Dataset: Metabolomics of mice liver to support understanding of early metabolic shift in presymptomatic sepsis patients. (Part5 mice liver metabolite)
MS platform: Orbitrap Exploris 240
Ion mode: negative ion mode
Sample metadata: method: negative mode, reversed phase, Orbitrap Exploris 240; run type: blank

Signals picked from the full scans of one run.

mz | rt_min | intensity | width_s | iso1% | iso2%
121.905 | 2.86 | 4.9e4 | 4 | - | -
147.947 | 2.86 | 4.5e4 | 3 | - | -
216.872 | 2.86 | 3.8e4 | 5 | - | -
158.939 | 2.86 | 3.7e4 | 7 | - | -
174.926 | 2.86 | 2.4e4 | 4 | - | -
136.863 | 2.92 | 8.1e4 | 17 | - | -
455.758 | 2.92 | 3.9e4 | 89 | - | -
646.687 | 2.94 | 3.4e4 | 11 | - | -
102.934 | 2.96 | 8.3e4 | 7 | - | -
145.881 | 2.98 | 8.3e4 | 154 | - | -
242.887 | 2.98 | 8.2e4 | 155 | - | -
134.895 | 2.98 | 3.6e4 | 3 | - | -
101.934 | 2.98 | 3.5e4 | 4 | - | -
218.867 | 2.98 | 3.3e4 | 49 | - | -
216.871 | 2.99 | 4.1e4 | 23 | - | -
102.934 | 3.02 | 7.2e4 | 5 | - | -
218.867 | 3.08 | 3.8e4 | 53 | - | -
102.933 | 3.17 | 7.6e4 | 8 | - | -
115.921 | 3.19 | 9.9e4 | 4 | - | -
134.895 | 3.19 | 8.9e4 | 5 | - | -
130.936 | 3.19 | 7.1e4 | 3 | - | -
163.897 | 3.19 | 6.8e4 | 3 | - | -
98.939 | 3.19 | 5.5e4 | 5 | - | -
147.947 | 3.19 | 4.9e4 | 4 | - | -
145.923 | 3.19 | 4.0e4 | 4 | - | -
127.942 | 3.19 | 3.5e4 | 4 | - | -
174.926 | 3.19 | 3.1e4 | 6 | - | -
200.859 | 3.19 | 3.0e4 | 7 | - | -
199.851 | 3.19 | 2.6e4 | 5 | - | -
102.934 | 3.22 | 7.2e4 | 3 | - | -
145.941 | 3.22 | 5.1e4 | 24 | - | -
255.861 | 3.22 | 3.3e4 | 58 | - | -
340.855 | 3.24 | 3.1e4 | 38 | - | -
484.790 | 3.26 | 3.7e4 | 18 | - | -
102.934 | 3.27 | 7.5e4 | 10 | - | -
208.935 | 3.34 | 3.0e4 | 74 | - | -
119.907 | 3.36 | 6.8e4 | 4 | - | -
102.934 | 3.45 | 7.2e4 | 4 | - | -
599.718 | 3.45 | 3.3e4 | 7 | - | -
453.786 | 3.47 | 7.5e4 | 166 | 22 | -
145.941 | 3.47 | 5.0e4 | 10 | - | -
466.792 | 3.47 | 4.1e4 | 177 | - | -
334.864 | 3.47 | 2.5e4 | 22 | - | -
157.863 | 3.49 | 6.1e4 | 85 | - | -
163.897 | 3.49 | 3.2e4 | 14 | - | -
119.908 | 3.51 | 7.0e4 | 5 | - | -
216.870 | 3.52 | 3.7e4 | 31 | - | -
101.934 | 3.53 | 4.5e4 | 5 | - | -
134.895 | 3.53 | 2.7e4 | 11 | - | -
309.856 | 3.54 | 5.6e4 | 122 | - | -
171.904 | 3.54 | 2.9e4 | 155 | - | -
145.941 | 3.62 | 4.8e4 | 10 | - | -
210.885 | 3.62 | 2.3e4 | 6 | - | -
457.784 | 3.63 | 2.2e4 | 89 | - | -
126.905 | 3.66 | 2.3e4 | 173 | - | -
218.868 | 3.67 | 2.7e4 | 7 | - | -
613.718 | 3.71 | 2.4e4 | 19 | 34 | -
134.895 | 3.71 | 2.4e4 | 9 | - | -
210.885 | 3.72 | 2.7e4 | 6 | - | -
554.720 | 3.73 | 2.8e4 | 30 | - | -
102.933 | 3.79 | 7.4e4 | 3 | - | -
101.934 | 3.82 | 3.2e4 | 8 | - | -
163.897 | 3.82 | 2.4e4 | 8 | - | -
119.908 | 3.83 | 6.6e4 | 8 | - | -
217.871 | 3.83 | 3.3e4 | 13 | - | -
145.941 | 3.89 | 5.0e4 | 21 | - | -
326.830 | 3.93 | 5.6e4 | 14 | - | -
556.719 | 3.93 | 2.3e4 | 60 | - | -
102.934 | 3.99 | 7.7e4 | 16 | - | -
302.875 | 3.99 | 3.2e4 | 9 | - | -
509.797 | 3.99 | 3.1e4 | 10 | - | -
338.830 | 3.99 | 2.8e4 | 7 | - | -
213.918 | 4.00 | 6.6e4 | 7 | - | -
103.920 | 4.00 | 6.1e4 | 196 | - | -
403.008 | 4.00 | 4.9e4 | 6 | - | -
229.937 | 4.00 | 4.4e4 | 10 | - | -
106.944 | 4.00 | 3.9e4 | 18 | - | -
751.867 | 4.00 | 3.1e4 | 6 | - | -
88.933 | 4.00 | 3.1e4 | 31 | - | -
434.011 | 4.00 | 3.0e4 | 5 | - | -
299.919 | 4.00 | 2.9e4 | 7 | - | -
327.084 | 4.00 | 2.7e4 | 5 | - | -
560.939 | 4.00 | 2.5e4 | 5 | - | -
288.081 | 4.00 | 2.4e4 | 6 | - | -
593.936 | 4.00 | 2.3e4 | 4 | - | -
277.041 | 4.02 | 1.0e5 | 4 | - | -
343.031 | 4.02 | 8.7e4 | 4 | - | -
298.050 | 4.02 | 8.0e4 | 4 | - | -
267.012 | 4.02 | 7.6e4 | 4 | - | -
231.054 | 4.02 | 7.1e4 | 4 | - | -
283.077 | 4.02 | 6.8e4 | 4 | - | -
448.212 | 4.02 | 6.6e4 | 4 | - | -
336.235 | 4.02 | 6.1e4 | 4 | - | -
170.833 | 4.02 | 6.1e4 | 10 | - | -
188.941 | 4.02 | 5.7e4 | 12 | 20 | -
302.063 | 4.02 | 5.4e4 | 4 | - | -
300.992 | 4.02 | 5.0e4 | 5 | - | -
302.989 | 4.02 | 4.8e4 | 5 | - | -
493.211 | 4.02 | 4.1e4 | 3 | - | -
168.836 | 4.02 | 3.6e4 | 8 | - | -
